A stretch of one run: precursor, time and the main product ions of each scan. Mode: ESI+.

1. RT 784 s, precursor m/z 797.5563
101.093: 207
115.074: 287
117.087: 790
133.080: 183
157.119: 999
159.134: 242
175.130: 989
176.129: 209
177.113: 310
179.110: 190
186.120: 331
206.133: 231
215.147: 280
216.917: 203
233.170: 836
244.157: 188
291.214: 192
293.199: 184
296.185: 186
402.250: 215
409.270: 282
433.275: 188
447.294: 294
488.818: 195
505.341: 507
563.376: 407
621.410: 214
667.443: 230
679.456: 286
721.479: 180
723.486: 280
725.477: 234
737.498: 182
783.512: 191
795.556: 201
797.557: 377

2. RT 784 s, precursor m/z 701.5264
115.070: 181
117.088: 756
157.118: 426
175.129: 999
186.120: 356
206.136: 137
215.142: 461
226.949: 325
233.171: 915
244.160: 185
255.152: 165
273.188: 369
291.215: 273
302.206: 160
309.228: 135
313.199: 135
331.226: 219
349.253: 171
362.923: 153
380.245: 156
389.250: 442
409.269: 288
438.285: 203
447.293: 899
467.302: 138
496.332: 152
505.332: 504
506.336: 152
525.342: 149
545.364: 174
563.376: 507
619.411: 136
621.418: 600
622.430: 180
679.461: 622
680.460: 168

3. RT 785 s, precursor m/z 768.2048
99.074: 237
108.081: 212
115.071: 669
117.086: 447
157.120: 639
165.093: 162
175.132: 783
201.129: 287
215.162: 212
226.949: 374
233.174: 999
234.175: 212
235.156: 146
244.161: 149
255.157: 143
267.176: 154
273.203: 177
291.215: 416
292.222: 218
335.223: 190
362.928: 290
405.239: 147
430.908: 298
433.273: 272
447.290: 186
489.323: 146
521.319: 152
563.384: 252
591.385: 228
621.430: 170
632.461: 145
637.414: 174
651.426: 203
679.458: 195
753.484: 191
766.552: 196

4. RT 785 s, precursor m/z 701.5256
117.087: 675
137.101: 217
157.120: 439
166.126: 213
175.130: 999
176.133: 166
186.122: 336
215.142: 205
226.948: 165
233.174: 994
234.177: 173
244.163: 225
273.186: 219
291.214: 382
302.204: 181
313.194: 173
349.254: 205
362.924: 168
380.246: 202
389.252: 488
407.297: 154
409.265: 145
409.767: 156
447.293: 659
448.301: 190
467.307: 201
496.325: 215
503.319: 153
505.337: 673
506.337: 193
563.378: 486
564.383: 171
621.420: 437
622.418: 205
679.459: 492
680.462: 214

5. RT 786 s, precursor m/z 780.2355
115.071: 182
117.087: 461
157.119: 403
175.129: 999
186.124: 136
187.113: 117
195.145: 127
197.114: 119
206.140: 149
215.144: 274
233.172: 642
234.175: 150
235.158: 169
244.163: 190
273.188: 130
291.214: 352
349.259: 188
389.253: 191
425.309: 164
438.285: 132
438.791: 134
447.291: 324
456.317: 139
467.310: 233
467.808: 136
468.297: 139
496.326: 164
496.829: 195
505.331: 169
563.381: 137
621.419: 230
679.465: 208
681.444: 122
737.505: 284
738.515: 190
755.185: 183

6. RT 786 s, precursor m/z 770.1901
115.070: 318
117.088: 999
157.118: 816
175.130: 870
176.132: 266
186.123: 415
191.121: 303
197.113: 298
216.916: 281
226.949: 423
233.174: 864
326.231: 268
337.099: 334
350.221: 276
362.927: 530
375.253: 274
405.245: 340
405.281: 262
417.264: 420
421.908: 266
424.265: 281
430.915: 540
447.301: 298
475.306: 320
498.900: 291
504.339: 291
533.334: 445
554.885: 320
637.407: 379
679.456: 289
680.462: 394
695.461: 300
737.520: 301
767.517: 405
767.876: 373
768.527: 264

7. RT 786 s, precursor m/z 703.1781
87.039: 220
99.076: 215
115.070: 455
117.087: 888
157.118: 227
175.130: 950
186.120: 688
206.136: 178
215.144: 538
226.950: 214
233.172: 626
244.164: 477
273.183: 524
291.216: 432
302.205: 183
313.194: 181
331.213: 232
351.225: 193
362.925: 228
365.135: 999
380.245: 196
389.249: 542
409.265: 330
409.763: 197
430.911: 217
438.289: 361
447.292: 572
467.306: 352
496.328: 279
505.335: 580
525.341: 171
563.378: 519
621.418: 578
622.423: 176
679.461: 637
680.460: 173

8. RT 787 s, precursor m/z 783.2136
115.072: 200
117.085: 550
157.119: 476
159.139: 121
175.130: 999
186.124: 162
197.115: 117
215.144: 247
233.172: 643
235.159: 186
244.165: 148
247.830: 120
273.199: 144
282.185: 105
291.211: 138
302.206: 146
380.248: 115
389.246: 245
391.233: 133
409.264: 103
410.754: 104
438.291: 174
438.789: 186
447.300: 210
449.273: 144
467.310: 150
496.324: 188
505.336: 279
563.378: 182
621.417: 161
622.421: 177
623.400: 122
679.458: 293
737.501: 275
738.498: 148
739.471: 126

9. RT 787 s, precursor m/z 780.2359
87.038: 218
99.077: 195
115.072: 359
117.087: 885
157.117: 929
158.124: 237
159.134: 200
175.130: 999
176.135: 170
186.122: 552
195.144: 182
215.140: 226
226.949: 231
233.170: 734
234.176: 170
244.164: 263
291.215: 443
299.725: 170
311.207: 167
349.255: 223
390.257: 202
409.266: 238
447.294: 375
465.335: 179
467.302: 237
467.808: 273
505.333: 465
525.352: 224
525.850: 176
555.377: 189
563.375: 350
603.406: 172
621.416: 351
623.389: 173
679.452: 227
737.491: 225

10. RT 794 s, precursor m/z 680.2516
115.070: 43
337.102: 476
338.108: 54
339.109: 56
365.136: 999
366.137: 248
367.140: 33
417.266: 32
505.332: 36
538.499: 36
677.694: 34

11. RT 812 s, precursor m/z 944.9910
125.023: 139
221.062: 211
337.105: 289
365.132: 188
366.140: 130
584.950: 168
587.103: 130
638.754: 134
737.625: 130
756.264: 137
805.590: 177
849.795: 155
858.678: 161
882.000: 175
920.808: 197
944.992: 999

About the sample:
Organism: Mus musculus
Instrument: maXis
Material: feces
Strain: C57BL/6NHsd
Title: Letrozole Treated Mice Fecal Metabolome
